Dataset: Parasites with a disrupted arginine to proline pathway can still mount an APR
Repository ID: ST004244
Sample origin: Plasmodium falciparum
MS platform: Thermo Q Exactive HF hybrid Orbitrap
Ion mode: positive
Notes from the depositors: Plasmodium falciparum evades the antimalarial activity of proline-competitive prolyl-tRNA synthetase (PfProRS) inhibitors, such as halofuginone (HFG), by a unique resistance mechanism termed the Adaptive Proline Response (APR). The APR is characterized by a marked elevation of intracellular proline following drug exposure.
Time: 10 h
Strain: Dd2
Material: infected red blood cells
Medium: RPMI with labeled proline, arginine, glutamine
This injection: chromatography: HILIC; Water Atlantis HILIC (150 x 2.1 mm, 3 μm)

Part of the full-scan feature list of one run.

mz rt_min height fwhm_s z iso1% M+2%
198.185 6.98 4.5e6 6 - - -
214.089 6.99 1.9e7 1 - - -
198.185 7.02 4.7e6 1 1 14 1
214.089 7.02 1.9e7 2 - - -
186.221 7.03 6.6e6 8 - - -
622.442 7.05 6.0e6 4 1 35 7
198.185 7.05 4.6e6 3 - - -
214.089 7.06 2.1e7 2 - - -
214.089 7.10 2.0e7 3 - - -
198.185 7.12 4.4e6 5 - - -
214.089 7.14 2.2e7 2 - - -
214.089 7.16 2.2e7 2 - - -
198.185 7.16 4.2e6 2 - - -
186.221 7.18 6.6e6 2 1 13 -
198.185 7.20 4.6e6 2 - - -
186.221 7.21 6.7e6 3 1 12 -
198.185 7.23 4.6e6 2 1 12 -
198.185 7.25 4.7e6 3 - - -
74.096 7.25 3.9e6 2 - - -
186.221 7.25 7.3e6 3 1 14 -
214.089 7.28 2.2e7 3 - - -
186.221 7.30 6.7e6 3 - - -
214.089 7.32 2.3e7 4 - - -
703.573 7.36 2.8e7 4 1 44 10
186.221 7.36 6.2e6 2 1 0 -
725.555 7.36 6.1e6 4 1 41 9
214.089 7.37 1.9e7 3 - - -
198.185 7.38 4.4e6 5 - - -
226.951 7.39 1.0e7 1 - - -
186.221 7.39 6.4e6 2 - - -
90.976 7.40 4.0e6 1 - - -
90.976 7.41 2.5e7 1 1 1 -
90.976 7.43 5.5e7 2 - - -
226.951 7.43 2.7e8 1 1 4 -
90.976 7.43 7.5e7 1 - - -
158.964 7.43 5.9e7 1 - - -
226.951 7.45 3.7e8 5 1 3 -
158.964 7.45 7.9e7 2 - - -
294.938 7.45 2.7e7 7 - - -
431.916 7.45 4.7e6 7 - - -
770.848 7.47 1.3e7 6 1 12 4
736.856 7.47 4.4e6 5 1 15 -
566.887 7.48 2.7e7 6 1 9 3
634.874 7.48 1.9e7 6 1 10 -
227.954 7.48 1.3e7 4 - - -
430.913 7.48 6.9e7 7 - - -
362.925 7.48 6.8e7 7 - - -
498.900 7.48 4.0e7 6 1 9 3
702.861 7.48 1.7e7 6 1 13 -
228.955 7.48 4.9e6 7 1 4 -
90.976 7.50 1.1e8 2 - - -
158.964 7.50 8.2e7 4 - - -
363.929 7.51 4.3e6 7 - - -
90.977 7.52 8.9e7 1 - - -
214.089 7.53 2.2e7 4 - - -
90.976 7.54 1.0e8 2 - - -
90.976 7.55 6.3e7 2 - - -
214.089 7.56 2.0e7 2 - - -
186.221 7.57 6.3e6 3 - - -
90.977 7.59 4.0e7 1 - - -
198.185 7.59 3.9e6 3 - - -
90.976 7.60 4.0e7 3 - - -
226.951 7.61 9.1e7 3 - - -
126.136 7.61 7.6e6 2 - - -
142.948 7.62 4.0e6 1 - - -
142.948 7.63 1.5e7 1 - - -
126.137 7.63 7.8e6 3 1 5 1
170.100 7.63 5.2e6 4 - - -
254.899 7.63 4.2e6 1 - - -
90.977 7.63 2.8e7 4 - - -
214.089 7.65 2.5e7 7 - - -
232.917 7.66 1.2e7 3 1 1 2
300.904 7.66 6.1e6 8 1 2 -
322.886 7.66 5.1e6 8 - - -
254.899 7.66 5.1e6 8 - - -
164.930 7.67 3.4e7 3 1 0 1
142.948 7.67 3.4e7 2 1 0 1
186.222 7.67 7.7e6 5 - - -
284.888 7.67 6.2e6 6 - - -
262.906 7.68 8.6e6 5 - - -
142.948 7.69 3.2e7 5 - - -
158.964 7.69 9.6e6 1 - - -
214.089 7.70 2.5e7 6 - - -
226.951 7.71 4.0e7 5 - - -
90.977 7.71 1.6e7 3 - - -
158.964 7.71 1.0e7 4 - - -
186.221 7.71 8.5e6 6 - - -
90.977 7.74 1.2e7 2 - - -
108.084 7.74 4.1e6 1 - - -
108.084 7.75 4.9e6 2 - - -
142.948 7.75 2.0e7 2 - - -
90.977 7.75 1.3e7 3 - - -
90.977 7.76 1.1e7 1 - - -
122.925 7.78 4.4e6 1 - - -
186.222 7.79 8.3e6 2 - - -
153.077 7.79 6.6e6 1 - - -
180.904 7.79 6.3e6 2 - - -
122.925 7.80 1.1e7 1 - - -
242.925 7.80 9.0e6 8 - - -
258.899 7.81 7.3e6 2 - - -
258.899 7.82 7.4e6 3 1 4 14
274.873 7.82 5.1e6 4 - - -
196.878 7.82 4.8e6 6 - - -
122.925 7.83 1.5e7 2 1 1 16
214.089 7.83 2.6e7 5 - - -
122.925 7.84 1.6e7 1 1 1 15
510.355 7.87 5.1e6 4 1 27 -
214.089 7.88 2.3e7 4 1 0 -
142.948 7.91 3.9e6 3 - - -
186.221 7.91 8.4e6 4 - - -
186.221 7.98 8.7e6 4 - - -
214.089 8.01 2.6e7 3 - - -
186.221 8.03 8.5e6 3 - - -
186.221 8.04 8.7e6 3 - - -
315.017 8.06 8.0e6 2 1 9 14
198.185 8.06 5.0e6 29 - - -
261.087 8.08 1.1e8 1 - - -
277.061 8.08 4.8e7 1 - - -
241.101 8.08 1.5e7 1 - - -
299.043 8.08 1.2e7 8 1 8 6
261.087 8.09 1.5e8 1 1 9 5
283.069 8.09 1.6e7 6 1 8 -
521.168 8.09 6.7e6 3 1 19 3
239.105 8.10 4.8e8 4 1 9 5
277.061 8.10 9.2e7 3 1 8 5
499.186 8.10 2.9e7 3 - - -
477.204 8.10 2.6e7 3 1 18 8
515.160 8.10 7.3e6 3 1 21 14
737.284 8.10 4.6e6 3 1 29 12
261.087 8.11 1.5e8 3 - - -
500.190 8.11 5.1e6 3 1 14 11
239.110 8.12 5.7e6 2 - - -
214.089 8.13 3.8e7 46 1 0 4
315.017 8.17 5.6e6 3 1 8 12
124.087 8.21 4.4e6 1 - - -
124.087 8.22 5.1e6 1 - - -
124.087 8.26 8.1e6 3 - - -
198.185 8.26 5.5e6 12 1 10 1
124.087 8.30 9.0e6 2 - - -
247.166 8.32 7.1e7 11 1 13 1
124.087 8.32 9.6e6 4 1 7 -
198.185 8.35 5.5e6 18 - - -
104.107 8.40 9.6e6 1 - - -
104.107 8.41 3.1e7 1 1 11 -
104.107 8.42 1.0e8 1 1 6 -
104.107 8.44 1.9e8 2 1 3 -
104.107 8.44 1.6e8 1 1 6 -
104.107 8.46 1.9e8 2 1 6 -
104.107 8.49 1.5e8 1 - - -
132.077 8.49 4.6e6 1 - - -
104.107 8.50 1.0e8 1 1 8 -
104.107 8.51 6.9e7 1 1 12 -
132.077 8.51 7.9e6 1 1 5 1
104.107 8.52 5.1e7 2 - - -
132.077 8.52 8.1e6 2 1 5 -
186.221 8.61 1.0e7 43 1 13 -
196.169 8.63 4.0e6 69 - - -
104.107 8.69 6.3e6 4 - - -
151.035 8.77 6.1e6 2 - - -
151.035 8.79 7.8e6 1 1 13 14
198.185 8.81 5.5e6 16 - - -
214.089 8.82 2.9e7 2 - - -
214.089 8.84 2.7e7 1 - - -
204.123 8.85 7.6e6 4 1 9 1
125.986 8.94 8.2e6 1 - - -
146.117 8.94 3.8e6 3 1 7 -
125.986 8.96 9.9e6 2 - - -
118.086 8.98 5.1e6 3 - - -
167.013 9.00 5.4e6 15 1 5 1
125.986 9.01 1.1e7 2 - - -
118.086 9.01 9.9e6 2 1 5 -
162.112 9.01 8.7e6 3 1 8 1
125.986 9.03 1.0e7 2 1 3 -
118.086 9.04 1.2e7 1 - - -
118.086 9.05 1.3e7 3 - - -
125.986 9.07 1.0e7 2 - - -
118.086 9.10 1.7e7 3 - - -
125.986 9.10 1.0e7 2 - - -
131.118 9.10 1.0e7 3 1 6 -
186.221 9.10 1.1e7 28 - - -
125.986 9.10 9.9e6 1 - - -
118.086 9.11 1.6e7 1 1 0 -
131.118 9.11 9.5e6 3 - - -
118.086 9.15 2.4e7 3 1 6 -
125.986 9.16 9.3e6 5 - - -
125.986 9.17 9.1e6 1 - - -
214.089 9.20 3.2e7 24 1 0 5
118.086 9.23 6.4e6 3 - - -
198.185 9.26 5.7e6 26 - - -
214.089 9.27 3.0e7 3 - - -
118.086 9.28 4.1e6 2 - - -
177.119 9.29 9.5e6 1 - - -
125.986 9.29 6.6e6 3 - - -
186.221 9.31 1.0e7 3 - - -
178.123 9.32 4.8e6 2 - - -
214.089 9.33 3.3e7 2 1 0 -
175.119 9.34 1.8e7 6 1 19 6
177.119 9.35 1.2e8 6 1 6 -
186.221 9.35 1.0e7 2 - - -
178.122 9.35 6.5e6 2 1 2 1
178.123 9.37 5.9e6 1 - - -
125.986 9.38 5.4e6 3 - - -
214.089 9.39 3.0e7 2 - - -
186.221 9.40 1.0e7 2 - - -
214.089 9.41 3.9e7 6 1 0 4
135.097 9.42 1.0e7 1 - - -
116.071 9.42 5.8e6 1 - - -
177.119 9.43 6.6e7 4 - - -
117.087 9.44 1.0e7 1 - - -
133.097 9.44 2.7e7 2 - - -
135.097 9.45 7.2e7 3 1 0 -
118.071 9.45 4.2e7 2 1 6 -
116.071 9.45 2.0e7 2 - - -
135.097 9.46 8.7e7 3 1 5 -
118.071 9.46 6.0e7 1 1 4 -
133.097 9.46 3.9e7 2 1 9 1
117.087 9.46 1.9e7 2 1 3 -
186.221 9.46 1.1e7 10 - - -
115.087 9.46 9.0e6 3 1 8 -
117.074 9.46 6.2e6 3 1 3 36
157.079 9.46 4.9e6 4 - - -
116.071 9.47 2.9e7 1 - - -
118.071 9.48 5.3e7 2 1 4 -
133.097 9.48 3.5e7 2 - - -
116.071 9.48 2.5e7 2 1 16 3
117.087 9.48 1.7e7 3 - - -
116.071 9.49 1.9e7 2 - - -
72.081 9.49 8.2e6 1 - - -
125.986 9.49 3.8e6 1 - - -
135.097 9.50 5.6e7 2 1 3 -
147.113 9.51 5.7e6 1 1 12 -
115.087 9.51 4.3e6 3 - - -
72.081 9.51 1.3e7 1 1 8 -
130.086 9.52 8.9e6 1 1 6 -
135.097 9.53 2.8e7 1 1 0 -
72.081 9.53 2.4e7 1 1 5 -
72.081 9.54 2.7e7 1 1 5 -
89.107 9.54 1.3e7 2 1 5 -
177.119 9.54 2.7e7 7 - - -
175.119 9.54 4.3e6 3 - - -
147.112 9.55 2.6e8 2 - - -
214.089 9.55 4.1e7 14 - - -
84.081 9.55 1.0e7 2 - - -
130.086 9.56 8.0e7 1 1 6 -
72.081 9.56 2.8e7 1 - - -
169.095 9.56 1.9e7 4 1 7 1
89.107 9.56 1.2e7 2 - - -
191.076 9.56 5.1e6 2 1 7 -
175.119 9.56 4.3e6 4 - - -
135.097 9.57 2.9e7 2 - - -
147.113 9.57 2.4e8 3 1 7 -
118.071 9.57 2.2e7 3 - - -
130.086 9.59 7.1e7 3 1 7 1
84.081 9.59 1.4e7 1 - - -
129.102 9.59 4.1e6 3 - - -
72.081 9.59 2.0e7 2 - - -
89.107 9.59 9.0e6 1 - - -
72.081 9.60 1.9e7 2 - - -
84.081 9.60 1.2e7 2 - - -
147.113 9.62 1.7e8 2 - - -
72.081 9.62 1.6e7 2 1 4 -
186.221 9.62 1.1e7 10 - - -
130.086 9.63 3.5e7 2 - - -
148.116 9.63 7.7e6 1 - - -
89.107 9.63 6.7e6 3 - - -
72.081 9.65 1.4e7 3 - - -
72.081 9.68 8.6e6 1 - - -
72.081 9.70 8.0e6 1 1 6 -
72.081 9.71 7.7e6 3 1 6 -
72.081 9.74 6.6e6 2 - - -
214.089 9.75 3.3e7 5 - - -
72.081 9.77 6.0e6 2 - - -
196.169 9.77 4.2e6 61 - - -
186.221 9.77 1.1e7 5 1 13 -
72.081 9.78 5.8e6 2 - - -
266.115 9.81 5.3e6 1 - - -
214.089 9.82 3.5e7 8 - - -
122.071 9.82 7.4e6 3 1 8 -
265.111 9.83 5.2e7 5 1 13 5
72.081 9.84 3.9e6 1 - - -
186.221 9.85 1.1e7 8 - - -
266.114 9.85 5.4e6 3 - - -
72.081 9.85 4.0e6 2 - - -
203.150 9.93 1.2e7 6 1 0 3
214.089 9.97 3.5e7 11 - - -
188.176 9.97 5.5e6 6 - - -
186.221 9.98 1.0e7 4 1 12 -
186.221 10.11 1.1e7 6 - - -
186.221 10.13 1.0e7 2 - - -
214.089 10.18 3.9e7 10 - - -
186.221 10.20 1.1e7 5 - - -
186.221 10.28 1.1e7 3 1 13 -
186.221 10.30 1.0e7 1 - - -
214.089 10.31 2.9e7 2 - - -
186.221 10.32 1.1e7 2 - - -
214.089 10.35 3.4e7 11 - - -
186.221 10.47 1.1e7 11 1 14 -
258.109 10.62 4.3e6 5 1 8 2
146.165 10.64 4.6e7 2 - - -
147.168 10.65 5.4e6 1 - - -
146.165 10.67 9.1e7 3 1 9 -
100.075 10.68 3.9e6 3 1 6 -
196.169 10.69 4.4e6 44 - - -
198.185 10.69 6.2e6 96 1 12 -
146.165 10.70 1.1e8 2 1 8 -
129.139 10.71 6.3e6 2 1 7 -
146.165 10.72 1.1e8 5 - - -
186.221 10.80 1.2e7 25 - - -
129.139 10.83 4.8e6 3 - - -
146.165 10.85 8.1e7 3 - - -
129.139 10.88 4.7e6 4 - - -
214.089 10.89 4.1e7 25 - - -
146.165 10.91 7.9e7 4 - - -
147.168 10.92 6.3e6 3 - - -
129.139 10.92 4.2e6 2 1 9 -
129.139 10.97 4.5e6 2 - - -
186.221 10.97 1.2e7 17 - - -
146.165 11.03 7.5e7 4 1 0 -
147.168 11.03 6.0e6 24 - - -
129.139 11.04 4.4e6 2 - - -
146.165 11.06 7.2e7 4 - - -
129.139 11.10 3.9e6 1 - - -
146.165 11.11 6.9e7 4 - - -
129.139 11.11 3.9e6 2 - - -
129.139 11.19 4.1e6 4 - - -
146.165 11.19 6.8e7 3 - - -
146.165 11.22 6.4e7 3 - - -
146.165 11.27 6.1e7 4 - - -
184.073 11.27 1.9e8 5 1 6 -
186.221 11.27 1.2e7 12 1 1 -
206.055 11.27 8.8e6 7 1 6 -
185.077 11.29 1.0e7 1 - - -
367.138 11.30 1.3e7 8 1 11 2
214.089 11.32 4.3e7 3 - - -
184.073 11.33 1.8e8 2 - - -
196.170 11.33 4.0e6 1 - - -
185.077 11.34 9.6e6 1 1 1 -
146.165 11.34 5.5e7 2 - - -
206.055 11.36 6.6e6 3 - - -
146.165 11.38 5.3e7 1 - - -
214.089 11.39 4.2e7 4 - - -
146.165 11.40 5.3e7 2 - - -
189.160 11.40 4.0e7 5 1 10 1
190.163 11.42 4.0e6 2 - - -
184.073 11.42 1.3e8 7 1 6 -
146.165 11.44 6.0e7 3 - - -
186.221 11.44 1.3e7 2 1 13 -
206.055 11.44 5.9e6 7 - - -
214.089 11.47 4.0e7 3 - - -
146.165 11.51 5.7e7 3 - - -
146.165 11.57 5.7e7 3 - - -
146.165 11.59 5.5e7 3 - - -
179.128 11.59 9.8e6 6 2 19 -
357.249 11.60 4.5e6 6 1 18 2
196.169 11.60 4.4e6 33 - - -
146.165 11.64 5.5e7 1 - - -
146.165 11.66 5.7e7 3 - - -
146.165 11.72 5.3e7 1 - - -
186.221 11.72 1.2e7 35 1 13 -
146.165 11.73 5.3e7 4 - - -
146.165 11.80 4.8e7 4 - - -
100.075 11.83 3.9e6 1 - - -
146.165 11.88 4.8e7 5 - - -
214.089 11.91 4.8e7 32 - - -
146.165 11.95 4.4e7 5 - - -
196.169 11.97 4.2e6 8 - - -
146.165 12.02 4.3e7 4 1 8 -
146.165 12.05 3.4e7 1 - - -
146.165 12.11 3.5e7 1 - - -
146.165 12.12 3.9e7 3 - - -
146.165 12.14 4.0e7 2 - - -
146.165 12.20 3.8e7 4 - - -
146.165 12.26 3.6e7 4 - - -
214.089 12.27 4.6e7 28 - - -
146.165 12.30 3.4e7 2 - - -
146.165 12.39 3.3e7 4 - - -
196.169 12.39 4.2e6 47 1 12 1
186.221 12.39 1.2e7 26 - - -
146.165 12.45 3.3e7 4 - - -
146.165 12.51 3.1e7 3 - - -
100.075 12.54 3.8e6 2 - - -
146.165 12.57 3.0e7 3 - - -
186.221 12.57 1.2e7 16 - - -
146.165 12.61 2.9e7 4 - - -
146.165 12.68 2.8e7 2 - - -
198.185 12.73 6.1e6 55 - - -
146.165 12.77 2.7e7 3 - - -
186.222 12.77 1.3e7 3 - - -
214.089 12.78 5.1e7 3 - - -
146.165 12.84 2.4e7 3 - - -
186.221 12.84 1.2e7 4 - - -
146.165 12.86 2.2e7 2 - - -
196.170 12.86 4.0e6 8 1 13 1
198.185 12.87 5.8e6 6 - - -
146.165 12.89 2.2e7 1 - - -
214.089 12.91 4.9e7 8 - - -
186.221 12.93 1.2e7 3 - - -
198.185 12.93 5.8e6 37 1 14 -
214.089 12.95 4.5e7 5 - - -
146.165 12.97 2.3e7 2 - - -
